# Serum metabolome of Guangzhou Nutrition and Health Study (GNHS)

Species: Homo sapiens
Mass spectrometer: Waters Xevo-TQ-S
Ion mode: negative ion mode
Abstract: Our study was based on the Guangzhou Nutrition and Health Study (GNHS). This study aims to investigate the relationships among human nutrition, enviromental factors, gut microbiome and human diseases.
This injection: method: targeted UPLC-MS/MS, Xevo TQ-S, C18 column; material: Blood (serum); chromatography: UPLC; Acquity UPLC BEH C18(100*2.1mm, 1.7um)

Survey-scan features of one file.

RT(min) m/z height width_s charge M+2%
4.36 211.000 9.9e5 4 - -
4.37 208.000 1.5e5 5 - -
4.51 211.000 1.7e4 4 - -
4.56 265.000 2.5e3 1 - -
4.61 208.000 2.7e4 2 - -
